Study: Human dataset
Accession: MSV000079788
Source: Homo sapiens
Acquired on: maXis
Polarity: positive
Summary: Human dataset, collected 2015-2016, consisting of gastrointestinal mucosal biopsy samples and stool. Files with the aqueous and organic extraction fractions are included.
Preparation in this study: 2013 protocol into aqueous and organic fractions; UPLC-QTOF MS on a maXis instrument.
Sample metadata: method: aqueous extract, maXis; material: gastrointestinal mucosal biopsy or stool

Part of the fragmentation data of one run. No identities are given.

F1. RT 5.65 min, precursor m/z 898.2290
over 50%: 120.0793,129.1010,136.0737,187.1061,219.1460,240.1311,247.1436
10 to 50%: 216.0962,226.1176,360.2342

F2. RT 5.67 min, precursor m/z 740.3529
over 50%: 129.0629,129.0985,136.0718,258.1021,446.2499
10 to 50%: 102.0520,120.0772,187.0650,247.1009,248.1549

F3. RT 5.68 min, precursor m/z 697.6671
over 50%: 120.0766,129.0985,136.0721,247.1009,248.1553,265.1115,275.0950,446.2509
10 to 50%: 258.1026,332.1165

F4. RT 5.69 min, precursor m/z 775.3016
over 50%: 299.1323,582.2464,599.2736
10 to 50%: 110.0685,129.0987,296.1178,300.1346,313.1479,600.2778,775.2984

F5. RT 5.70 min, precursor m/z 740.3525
over 50%: 120.0774,136.0714,258.1027,446.2503
10 to 50%: 102.0526,129.0620,129.0989,187.0677,199.1018,248.1541

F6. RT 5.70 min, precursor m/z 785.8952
over 50%: 110.0687,129.0985,173.1236,187.0663,213.0815,596.2532,785.8941
10 to 50%: 205.0749,267.1004,467.2142

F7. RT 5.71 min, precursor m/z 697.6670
over 50%: 120.0776,129.0980,136.0700,247.1022,248.1546,265.1100,275.0944,446.2483
10 to 50%: 110.0678,304.1238

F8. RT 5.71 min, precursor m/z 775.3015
over 50%: 129.0984,136.0724,299.1306,313.1472,582.2477,599.2749
10 to 50%: 120.0771,200.1346,300.1305,583.2458

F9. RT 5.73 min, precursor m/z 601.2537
over 50%: 425.2198
10 to 50%: 426.2240,601.2512
up to 10%: 129.1012,187.1343,192.0786,205.1075,249.1351,379.2132,427.2273

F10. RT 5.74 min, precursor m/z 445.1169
over 50%: 301.0284
10 to 50%: 120.0759,185.1232,201.1313,231.0587,302.0303
up to 10%: 232.0727,235.1418,245.0409,293.1020

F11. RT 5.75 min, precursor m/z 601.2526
over 50%: 425.2206
10 to 50%: 426.2235,601.2520
up to 10%: 129.1031,187.1344,192.0775,205.1077,249.1391,379.2152,427.2262

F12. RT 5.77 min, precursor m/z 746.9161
over 50%: 110.0694,120.0796,129.1006,136.0750,245.1273
10 to 50%: 159.0875,183.1125,201.1215,231.1001,240.1323

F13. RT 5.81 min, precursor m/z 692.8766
over 50%: 110.0699,129.1006
10 to 50%: 120.0800,213.0871,219.1339,232.1108,267.1084,467.2236,596.2675,692.8802

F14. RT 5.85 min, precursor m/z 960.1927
over 50%: 120.0801,129.1019,136.0741,159.0916,226.1174,354.1763
10 to 50%: 110.0708,229.1223,257.1243,641.3605

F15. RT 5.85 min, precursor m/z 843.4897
over 50%: 120.0789,129.1023,136.0733,242.1130
10 to 50%: 141.0998,183.1484,212.1021,244.1654,325.1892,547.3476

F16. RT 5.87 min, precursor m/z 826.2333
over 50%: 120.0807,129.1004,136.0744
10 to 50%: 110.0697,159.0891,183.1480,211.1407,212.0986,243.1324,468.2440

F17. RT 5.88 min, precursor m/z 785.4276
over 50%: 120.0784,129.1015
10 to 50%: 110.0713,136.0750,155.0794,169.1308,201.1208,217.1369,226.1180,257.1221

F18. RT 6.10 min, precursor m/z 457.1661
over 50%: 238.1217,268.1322
10 to 50%: 181.0997,182.0962,210.0900,211.1104,239.1247,269.1354
up to 10%: 117.0686,167.0842

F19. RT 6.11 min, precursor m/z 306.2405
over 50%: 306.2419
10 to 50%: 184.8835
up to 10%: 113.9665,143.0835,160.9781,181.0858,209.0940,213.0970,224.1044,277.0074

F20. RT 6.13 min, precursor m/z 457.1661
over 50%: 238.1218,268.1320
10 to 50%: 167.0849,182.0957,210.0897,211.1106,239.1246,269.1355
up to 10%: 117.0689,181.0998

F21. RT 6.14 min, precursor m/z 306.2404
over 50%: 306.2394
10 to 50%: 158.9731,168.9665,180.0921,185.1314,208.1035,213.1068,245.1064,253.1383,290.8399

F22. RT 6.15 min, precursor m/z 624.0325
over 50%: 622.0292
10 to 50%: 540.0043
up to 10%: 393.9692,413.9742,455.9877,475.9913,477.9879,541.0079,558.0158,624.0339

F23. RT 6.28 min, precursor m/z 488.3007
over 50%: 488.3003
10 to 50%: 275.0373,413.2681,470.2907
up to 10%: 158.9785,212.0474,277.0376,337.2604,344.1933,412.2821

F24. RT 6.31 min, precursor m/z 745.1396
over 50%: 120.0779,129.0996,136.0732
10 to 50%: 102.0519,110.0702,159.0877,215.1360,240.1321,243.1316,244.0909

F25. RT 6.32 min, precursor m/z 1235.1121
over 50%: 120.0784,229.0936,376.1589
10 to 50%: 110.0675,129.0980,201.1037,272.1010,454.2197,461.2514,489.2439

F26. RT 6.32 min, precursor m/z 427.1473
over 50%: 238.1178
10 to 50%: 182.0913,210.0876,239.1194
up to 10%: 117.0677,132.0396,183.0953,195.1135,196.1161,211.0891

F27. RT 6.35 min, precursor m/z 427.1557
over 50%: 238.1214
10 to 50%: 182.0943,210.0912,239.1240,425.2206
up to 10%: 187.0993,192.0781,195.1150,240.1299,379.2155

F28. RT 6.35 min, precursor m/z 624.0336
over 50%: 622.0289
10 to 50%: 540.0044
up to 10%: 393.9684,413.9753,414.2977,455.9876,475.9908,477.9877,558.0144,624.0331

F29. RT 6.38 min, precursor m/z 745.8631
over 50%: 120.0787,129.1003
10 to 50%: 102.0535,136.0742,159.0856,187.1425,201.1214,215.1381,243.1306,286.1363

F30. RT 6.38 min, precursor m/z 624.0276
over 50%: 622.0237
10 to 50%: 540.0007
up to 10%: 393.9661,413.9712,414.2947,455.9825,475.9878,477.9831,558.0101,624.0287

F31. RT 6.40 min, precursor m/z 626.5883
over 50%: 136.0727,215.1362,414.2944,623.0273,624.0258
10 to 50%: 129.1006,143.1153,171.1109,243.1305,415.2962

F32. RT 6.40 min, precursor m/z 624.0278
over 50%: 622.0237
10 to 50%: 539.9993
up to 10%: 393.9666,415.9684,455.9832,475.9875,477.9852,541.0003,558.0109,624.0279

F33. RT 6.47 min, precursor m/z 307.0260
over 50%: 158.9752
10 to 50%: 129.0693,160.9720,212.0376
up to 10%: 128.0599,159.9775,196.9870,214.0353,226.0537,275.0382

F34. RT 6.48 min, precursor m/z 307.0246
over 50%: 158.9747
10 to 50%: 129.0680,160.9722,212.0366,275.0352
up to 10%: 128.0607,159.9760,214.0339,226.0527,277.0280

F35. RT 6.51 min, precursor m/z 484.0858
over 50%: 158.9744,212.0366,247.0048,249.0021
10 to 50%: 129.0683,160.9720,261.0201,263.0159,275.0361,277.0321

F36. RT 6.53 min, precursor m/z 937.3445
over 50%: 299.1414,475.1754
10 to 50%: 300.1444,476.1785
up to 10%: 120.0805,129.1031,136.0762,457.1654,477.1820,583.2595

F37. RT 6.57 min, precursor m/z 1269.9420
over 50%: 120.0824,129.1048,136.0787,284.1281,299.1453,475.1809
10 to 50%: 189.1240,191.1219,656.3510,656.6044

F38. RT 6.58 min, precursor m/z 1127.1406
over 50%: 120.0832,129.1048
10 to 50%: 110.0726,115.0884,136.0775,284.1265,299.1435,475.1841,730.8998,823.5240

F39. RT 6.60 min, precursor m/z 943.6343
over 50%: 120.0790,129.1003
10 to 50%: 215.1344,216.0943,259.1031,630.4136,716.4345,716.9367,823.4999,824.0016

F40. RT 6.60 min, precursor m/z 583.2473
over 50%: 297.1189
10 to 50%: 298.1225,299.1315,583.2476
up to 10%: 251.1140,253.1343,271.1116,285.1257,558.0148,566.2440

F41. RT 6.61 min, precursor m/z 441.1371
over 50%: 252.1175
10 to 50%: 196.0961,253.1205
up to 10%: 117.0609,195.0992,196.1284,197.0979,224.0898

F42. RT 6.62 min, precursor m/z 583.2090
over 50%: 297.0984
10 to 50%: 298.1024,299.1130,583.2107
up to 10%: 152.0436,280.0911,286.1009,297.1471,369.1389,557.9787

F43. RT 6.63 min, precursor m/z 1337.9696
over 50%: 120.0705,136.0636,284.1012
10 to 50%: 129.0911,141.0906,189.1076,475.1363,656.5391,684.5607,731.0958

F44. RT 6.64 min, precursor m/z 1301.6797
over 50%: 120.0671,129.0872,136.0598
10 to 50%: 110.0591,143.1009,203.0810,226.1282,284.0903,299.1038,730.5599

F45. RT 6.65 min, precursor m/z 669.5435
over 50%: 129.0874,621.9608
10 to 50%: 110.0587,129.0503,136.0611,152.0379,173.0706,215.1142,240.1043,622.9658

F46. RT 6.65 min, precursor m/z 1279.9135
over 50%: 120.0665,129.0871,136.0604,284.0917
10 to 50%: 143.1021,183.1270,249.1310,299.1032,475.1180,684.7861

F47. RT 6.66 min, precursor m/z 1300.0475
over 50%: 120.0671,129.0878
10 to 50%: 110.0575,136.0614,189.1016,284.0911,299.1020,475.1164,842.0029,913.0511

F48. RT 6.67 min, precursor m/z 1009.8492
over 50%: 120.0747,129.0953
10 to 50%: 102.0496,136.0689,187.0631,216.0862,237.1202,259.0959,716.9164,823.9688

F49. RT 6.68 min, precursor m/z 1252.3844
over 50%: 120.0747,129.0951,136.0682,284.1096
10 to 50%: 110.0666,189.1133,201.1138,254.1052,299.1228,685.3401

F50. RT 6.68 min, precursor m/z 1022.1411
over 50%: 120.0741,129.0950,245.0643
10 to 50%: 102.0484,136.0691,143.1100,159.0830,201.1114,217.0702,591.1792

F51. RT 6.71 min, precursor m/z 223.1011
over 50%: 149.0270
10 to 50%: 121.0312,150.0300

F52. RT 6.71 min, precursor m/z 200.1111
over 50%: 109.0547,149.0250
10 to 50%: 106.0669,107.0739,110.0587,114.9650,115.9690,168.9820,198.0927,200.1106

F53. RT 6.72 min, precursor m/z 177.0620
over 50%: 149.0293
10 to 50%: 121.0332,150.0327
up to 10%: 93.0376,122.0365

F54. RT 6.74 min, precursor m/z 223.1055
over 50%: 149.0296
10 to 50%: 121.0335,150.0327

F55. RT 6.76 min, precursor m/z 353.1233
over 50%: 195.0169
10 to 50%: 93.9901,121.0081,139.0199,149.0275,168.0013,177.0052,186.0121,204.0244,207.0428

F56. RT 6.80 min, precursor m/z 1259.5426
over 50%: 110.0678,120.0779,129.1003,136.0709,284.1170
10 to 50%: 189.1194,656.8384,684.6081,730.8903,731.3682

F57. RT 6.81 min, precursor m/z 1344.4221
over 50%: 110.0678,120.0779,129.0991,136.0710
10 to 50%: 216.0846,284.1201,649.3295,656.3155,684.8499,730.8776

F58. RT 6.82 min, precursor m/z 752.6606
over 50%: 110.0689,120.0774,129.0993
10 to 50%: 130.1011,132.0755,136.0724,156.0748,187.1407,213.0834,237.1266

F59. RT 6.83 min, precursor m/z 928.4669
over 50%: 129.1035,159.0917,244.0939,245.0965
10 to 50%: 120.0822,136.0780,160.0946,173.1292,243.1359,298.1456

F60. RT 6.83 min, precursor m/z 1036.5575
over 50%: 120.0815,129.1038,136.0778,185.0976
10 to 50%: 138.0556,159.1166,168.0672,183.1142,215.1373,261.1244
